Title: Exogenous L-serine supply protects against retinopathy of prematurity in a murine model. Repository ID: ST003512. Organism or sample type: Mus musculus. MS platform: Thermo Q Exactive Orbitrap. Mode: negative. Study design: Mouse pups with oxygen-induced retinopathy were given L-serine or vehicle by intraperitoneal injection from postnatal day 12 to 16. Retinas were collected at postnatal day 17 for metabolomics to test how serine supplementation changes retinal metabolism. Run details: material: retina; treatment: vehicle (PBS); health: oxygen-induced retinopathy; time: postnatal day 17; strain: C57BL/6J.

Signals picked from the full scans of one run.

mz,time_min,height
204.9989,11.50,2.0e4
88.4987,11.50,1.9e4
71.0125,11.52,6.5e4
78.3916,11.52,6.2e4
84.7718,11.52,5.3e4
221.9455,11.52,5.0e4
69.9241,11.52,4.2e4
252.0198,11.52,4.1e4
575.2629,11.52,4.0e4
81.9602,11.52,3.7e4
115.5880,11.52,3.2e4
69.8975,11.52,2.4e4
67.4856,11.52,1.6e4
69.9494,11.52,1.5e4
96.9683,11.54,5.1e4
74.0234,11.54,4.6e4
123.0600,11.54,3.9e4
335.0419,11.54,3.3e4
223.9438,11.54,2.9e4
103.0022,11.54,2.0e4
210.0270,11.56,6.8e4
78.3936,11.56,2.8e4
124.3896,11.56,2.2e4
78.3624,11.56,1.7e4
173.0147,11.58,3.9e4
120.0188,11.58,3.0e4
114.0181,11.58,2.9e4
146.0232,11.58,2.8e4
78.4229,11.58,1.4e4
78.7864,11.58,1.3e4
133.0399,11.60,1.0e5
316.0330,11.60,3.2e4
267.0721,11.60,2.6e4
134.0456,11.62,3.4e4
260.0571,11.62,2.1e4
197.9739,11.62,1.7e4
321.0620,11.65,6.1e4
346.0546,11.65,5.1e4
551.0353,11.65,2.6e4
308.9907,11.65,2.2e4
299.0259,11.65,1.5e4
269.2471,11.65,1.4e4
114.9797,11.65,1.4e4
282.0278,11.65,1.2e4
535.0355,11.65,1.2e4
495.0997,11.67,3.2e4
137.0260,11.67,2.2e4
320.0659,11.67,1.6e4
275.0205,11.67,1.5e4
290.9666,11.67,1.2e4
154.0259,11.67,1.2e4
314.9640,11.69,4.4e4
300.0479,11.69,2.7e4
327.0004,11.69,1.8e4
194.9044,11.69,1.2e4
343.0898,11.71,2.2e4
467.0896,11.71,1.9e4
72.9918,11.73,3.4e4
296.0366,11.75,6.4e4
116.0703,11.75,4.3e4
300.0436,11.75,1.2e4
146.0764,11.75,1.2e4
142.0494,11.78,5.2e4
243.0262,11.78,3.3e4
160.0963,11.83,6.9e4
262.1284,11.83,4.8e4
83.0126,11.83,3.9e4
131.0349,11.83,2.4e4
146.0807,11.83,1.8e4
571.2303,11.85,1.3e4
258.0371,11.87,7.6e4
365.1341,11.87,4.8e4
94.9959,11.87,1.9e4
243.0973,11.87,1.8e4
231.0261,11.87,1.3e4
490.1483,11.87,1.2e4
125.0163,11.89,2.1e4
130.0859,11.89,1.2e4
219.0608,11.91,3.9e4
116.9271,11.93,2.6e4
171.0395,11.93,2.4e4
354.0252,11.93,2.3e4
297.9713,11.93,2.2e4
172.9563,11.95,4.2e4
328.0807,11.95,3.5e4
154.9457,11.95,2.6e4
141.0654,11.95,2.5e4
149.0076,11.95,2.2e4
196.9927,11.95,1.4e4
194.9043,11.95,1.2e4
256.0925,11.98,4.9e4
202.0087,11.98,3.4e4
92.0462,12.00,5.7e4
121.0505,12.00,2.3e4
148.0500,12.00,1.7e4
236.9865,12.03,1.0e5
88.0535,12.03,1.0e5
88.0236,12.03,8.9e4
235.9903,12.03,2.5e4
162.0392,12.03,1.8e4
386.1449,12.03,1.2e4
152.0425,12.05,5.8e4
291.1661,12.05,4.3e4
193.0338,12.05,3.6e4
186.0181,12.05,3.2e4
299.0863,12.05,2.0e4
168.0164,12.05,1.8e4
779.3530,12.05,1.2e4
261.1304,12.07,1.0e5
283.1123,12.07,7.1e4
429.0567,12.07,4.2e4
131.0576,12.07,3.7e4
392.1998,12.07,3.5e4
89.0360,12.09,3.3e4
277.0575,12.09,3.0e4
97.0267,12.09,2.3e4
127.8957,12.09,2.1e4
130.0866,12.09,1.8e4
353.9856,12.09,1.5e4
669.3374,12.09,1.3e4
133.0503,12.09,1.3e4
78.3610,12.09,1.3e4
298.1119,12.11,6.8e4
125.8988,12.11,6.5e4
233.9931,12.11,3.6e4
84.0442,12.11,2.6e4
407.1993,12.11,2.0e4
222.0472,12.11,1.7e4
84.7711,12.11,1.5e4
317.1088,12.11,1.3e4
203.0546,12.11,1.3e4
69.9236,12.11,1.3e4
101.0706,12.14,7.0e4
276.1299,12.14,4.3e4
82.0285,12.14,2.7e4
453.1125,12.14,2.5e4
453.0740,12.14,2.5e4
157.0504,12.14,2.2e4
447.0575,12.14,2.0e4
78.3919,12.14,1.9e4
90.0084,12.14,1.8e4
303.1297,12.14,1.7e4
88.4971,12.14,1.7e4
157.3282,12.14,1.6e4
99.0550,12.14,1.5e4
462.3512,12.14,1.4e4
100.6902,12.14,1.3e4
353.9895,12.14,1.2e4
167.0422,12.16,1.0e5
109.0393,12.16,7.7e4
125.0342,12.16,6.0e4
291.1296,12.16,4.3e4
313.1116,12.16,3.8e4
201.0179,12.16,2.6e4
183.0161,12.16,2.4e4
163.0610,12.16,2.2e4
314.0858,12.16,2.0e4
105.0444,12.16,1.8e4
78.3916,12.16,1.7e4
95.0237,12.16,1.7e4
121.9982,12.16,1.6e4
487.1765,12.16,1.5e4
84.7700,12.16,1.3e4
97.0393,12.16,1.3e4
107.0236,12.16,1.2e4
233.0765,12.18,8.7e4
195.0494,12.18,6.2e4
114.0182,12.18,4.9e4
341.1075,12.18,3.1e4
204.9985,12.18,2.4e4
203.8674,12.18,2.1e4
185.0916,12.18,1.6e4
466.1216,12.20,3.7e4
214.8315,12.20,3.0e4
319.0256,12.20,2.0e4
98.0234,12.20,2.0e4
107.0429,12.20,1.9e4
292.0571,12.20,1.9e4
201.0502,12.20,1.7e4
270.0753,12.20,1.4e4
190.0164,12.20,1.2e4
112.0390,12.22,3.6e4
87.0075,12.22,3.5e4
203.8329,12.22,3.2e4
182.0113,12.22,2.8e4
194.9043,12.22,2.1e4
175.0233,12.22,2.0e4
260.0876,12.22,1.9e4
313.0333,12.22,1.6e4
183.9984,12.22,1.4e4
111.0073,12.22,1.3e4
228.0376,12.22,1.3e4
154.9640,12.22,1.2e4
351.0557,12.24,3.9e4
261.0368,12.24,3.6e4
234.9123,12.24,3.4e4
205.8311,12.24,3.2e4
252.9230,12.24,2.8e4
265.0194,12.24,2.5e4
243.9649,12.24,2.3e4
